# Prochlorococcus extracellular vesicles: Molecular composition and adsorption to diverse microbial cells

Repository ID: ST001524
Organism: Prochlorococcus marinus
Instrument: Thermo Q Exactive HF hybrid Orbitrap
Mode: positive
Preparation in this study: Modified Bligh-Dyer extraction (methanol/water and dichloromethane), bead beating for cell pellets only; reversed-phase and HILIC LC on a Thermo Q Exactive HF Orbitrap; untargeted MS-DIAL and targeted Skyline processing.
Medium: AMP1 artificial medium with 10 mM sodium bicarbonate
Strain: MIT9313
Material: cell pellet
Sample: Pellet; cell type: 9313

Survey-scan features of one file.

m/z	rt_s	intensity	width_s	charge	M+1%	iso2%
195.023	682	8.1e4	5	-	-	-
159.077	682	6.6e4	12	-	-	-
463.166	683	8.0e5	6	1	20	-
209.039	683	5.0e5	20	-	-	-
291.079	683	2.5e5	9	1	24	25
148.087	683	1.9e5	84	-	-	-
140.068	683	4.3e5	15	-	-	-
156.042	683	3.2e5	10	-	-	-
160.108	683	2.1e5	19	-	-	-
355.095	683	1.7e5	17	-	-	-
337.185	683	1.6e5	21	-	-	-
511.123	683	1.2e5	6	-	-	-
312.053	683	1.0e5	9	-	-	-
183.160	683	9.1e4	17	-	-	-
143.120	683	8.4e4	53	-	-	-
261.060	683	7.0e4	8	-	-	-
176.139	684	2.3e5	6	-	-	-
445.165	684	2.1e5	15	-	-	-
376.165	684	1.2e5	6	-	-	-
399.085	684	9.8e4	7	-	-	-
270.148	684	8.7e4	14	-	-	-
186.124	684	7.6e4	8	-	-	-
157.074	685	6.9e5	30	-	-	-
398.147	685	2.4e5	6	-	-	-
403.117	685	1.8e5	11	-	-	-
245.107	685	1.7e5	9	-	-	-
480.135	685	1.7e5	8	2	59	-
161.092	685	1.3e5	11	-	-	-
404.117	685	1.0e5	9	-	-	-
239.081	685	9.9e4	8	-	-	-
167.154	685	8.7e4	15	-	-	-
489.141	686	3.9e5	8	-	-	-
487.143	686	2.6e5	10	-	-	-
319.092	686	2.5e5	13	2	63	-
553.163	686	2.4e5	5	2	78	-
410.626	686	1.8e5	8	2	76	-
410.125	686	1.8e5	6	-	-	-
484.658	686	1.6e5	9	-	-	-
567.178	686	1.5e5	6	-	-	-
819.256	686	1.3e5	4	-	-	-
710.216	686	1.2e5	6	2	122	-
130.434	686	1.2e5	4	-	-	-
491.132	686	8.5e4	6	-	-	-
637.190	687	7.2e5	10	1	59	33
399.134	687	5.0e5	9	2	74	-
476.150	687	4.8e5	10	2	72	-
392.126	687	4.2e5	11	2	76	-
323.081	687	4.2e5	14	1	13	-
494.151	687	3.2e5	8	2	70	-
326.600	687	3.2e5	11	2	64	-
257.147	687	3.0e5	11	-	-	-
245.074	687	2.8e5	12	-	-	-
560.171	687	2.8e5	9	2	112	-
623.173	687	2.3e5	10	1	45	-
465.161	687	2.3e5	10	-	-	-
472.169	687	2.1e5	7	-	-	-
471.137	687	2.0e5	6	-	-	-
567.679	687	2.0e5	6	2	62	-
176.067	687	1.8e5	9	-	-	-
505.148	687	1.7e5	10	-	-	-
177.025	687	1.6e5	14	-	-	-
484.135	687	1.6e5	6	-	-	-
385.119	687	1.5e5	11	-	-	-
407.123	687	1.4e5	6	-	-	-
169.046	687	1.4e5	21	-	-	-
502.139	687	1.3e5	5	-	-	-
651.705	687	1.2e5	5	-	-	-
393.626	687	1.1e5	9	-	-	-
455.122	687	9.8e4	14	-	-	-
188.055	687	8.5e4	15	-	-	-
484.156	688	6.7e5	10	-	-	-
116.035	688	4.3e5	12	-	-	-
267.077	688	3.9e5	15	-	-	-
226.050	688	3.0e5	15	-	-	-
155.042	688	2.6e5	11	-	-	-
287.084	688	2.5e5	11	-	-	-
615.207	688	2.3e5	12	1	48	-
569.156	688	2.2e5	4	-	-	-
433.153	688	2.1e5	11	-	-	-
204.049	688	2.1e5	15	-	-	-
107.061	688	2.0e5	14	-	-	-
111.069	688	1.9e5	27	-	-	-
317.077	688	1.7e5	11	-	-	-
805.240	688	1.7e5	5	-	-	-
644.196	688	1.6e5	7	2	101	-
190.082	688	1.5e5	14	-	-	-
253.061	688	1.5e5	10	-	-	-
193.058	688	1.5e5	30	-	-	-
717.726	688	1.4e5	5	2	95	-
633.701	688	1.4e5	7	2	83	-
627.193	688	1.2e5	6	-	-	-
571.168	688	1.2e5	7	-	-	-
225.054	688	1.0e5	14	-	-	-
153.085	688	1.0e5	12	-	-	-
213.093	688	7.6e4	12	-	-	-
151.048	689	7.4e5	12	-	-	-
185.032	689	6.2e5	12	-	-	-
469.137	689	6.1e5	13	2	31	-
331.092	689	4.9e5	9	-	-	-
326.100	689	4.5e5	11	-	-	-
388.150	689	4.2e5	7	2	54	-
470.139	689	3.3e5	11	-	-	-
629.223	689	3.3e5	9	1	38	-
561.171	689	3.1e5	8	2	63	-
487.644	689	2.6e5	9	2	89	-
645.198	689	2.5e5	9	-	-	-
147.538	689	2.2e5	13	-	-	-
146.617	689	2.2e5	14	-	-	-
637.689	689	1.7e5	7	-	-	-
95.013	689	1.6e5	8	-	-	-
485.133	689	1.5e5	9	-	-	-
129.668	689	1.5e5	15	-	-	-
224.047	689	1.4e5	11	-	-	-
130.434	689	1.4e5	8	-	-	-
491.646	689	1.3e5	6	-	-	-
157.080	689	1.3e5	12	-	-	-
396.110	689	1.2e5	6	-	-	-
402.128	689	1.2e5	10	-	-	-
214.099	689	1.1e5	17	-	-	-
594.419	689	1.1e5	8	-	-	-
134.058	689	1.1e5	11	-	-	-
807.175	689	1.0e5	11	-	-	-
191.040	690	5.2e5	14	-	-	-
253.096	690	3.8e5	13	-	-	-
485.152	690	3.3e5	9	1	33	-
157.061	690	3.1e5	9	-	-	-
112.040	690	2.9e5	12	-	-	-
152.032	690	2.5e5	12	-	-	-
228.083	690	2.5e5	12	-	-	-
393.126	690	2.2e5	10	-	-	-
821.190	690	2.2e5	7	-	-	-
499.131	690	2.0e5	10	-	-	-
88.040	690	1.9e5	12	-	-	-
198.054	690	1.6e5	12	-	-	-
484.634	690	1.3e5	9	-	-	-
466.161	690	1.2e5	9	-	-	-
237.083	691	6.3e5	16	1	18	-
252.101	691	3.4e5	16	-	-	-
381.142	691	2.1e5	9	-	-	-
147.113	691	1.7e5	24	-	-	-
143.082	691	1.7e5	24	-	-	-
197.058	691	1.5e5	5	-	-	-
472.670	691	1.5e5	7	2	92	-
320.091	691	1.4e5	11	-	-	-
403.618	691	1.2e5	12	-	-	-
465.662	691	1.2e5	10	-	-	-
147.015	691	1.1e5	9	-	-	-
146.082	691	8.5e4	7	-	-	-
131.047	692	7.2e5	12	-	-	-
481.143	692	4.2e5	13	-	-	-
631.171	692	3.6e5	10	-	-	-
593.417	692	3.2e5	13	-	-	-
172.074	692	2.6e5	14	-	-	-
653.140	692	2.2e5	10	1	64	-
447.347	692	2.2e5	15	-	-	-
389.149	692	1.9e5	8	-	-	-
568.155	692	1.9e5	10	-	-	-
252.048	692	1.3e5	5	-	-	-
491.145	692	1.3e5	7	-	-	-
380.134	692	1.2e5	11	-	-	-
151.087	692	1.1e5	32	-	-	-
94.547	692	1.0e5	41	-	-	-
142.120	692	1.0e5	32	-	-	-
245.186	692	9.4e4	16	-	-	-
609.212	693	5.8e5	11	1	28	-
463.132	693	3.4e5	12	-	-	-
328.136	693	1.8e5	14	-	-	-
411.093	693	1.7e5	6	2	50	-
822.192	693	1.5e5	7	1	48	-
817.219	693	1.4e5	5	-	-	-
570.151	693	1.0e5	5	-	-	-
645.165	693	9.4e4	5	-	-	-
143.120	693	8.7e4	14	-	-	-
95.044	694	2.3e5	28	-	-	-
103.098	694	1.1e5	27	-	-	-
507.084	694	1.7e5	12	-	-	-
85.042	694	1.5e5	13	-	-	-
632.173	694	1.3e5	5	-	-	-
397.057	694	1.0e5	14	-	-	-
617.155	694	9.0e4	6	-	-	-
157.109	694	8.1e4	7	-	-	-
124.038	694	7.5e4	9	-	-	-
195.023	694	7.0e4	5	-	-	-
485.102	695	5.4e5	10	1	29	14
206.102	695	3.0e5	13	-	-	-
594.194	695	2.7e5	6	-	-	-
449.117	695	1.6e5	9	-	-	-
467.127	695	1.5e5	14	-	-	-
471.086	695	1.5e5	7	-	-	-
379.038	695	7.4e4	8	-	-	-
208.040	695	7.3e4	18	-	-	-
477.123	695	6.6e4	6	-	-	-
295.074	695	6.6e4	5	-	-	-
165.064	696	1.6e5	28	-	-	-
268.063	696	7.7e4	7	-	-	-
230.140	696	7.4e4	7	-	-	-
501.079	696	7.1e4	7	-	-	-
124.112	696	7.1e4	8	-	-	-
197.008	697	2.4e5	12	-	-	-
655.088	697	2.1e5	13	-	-	-
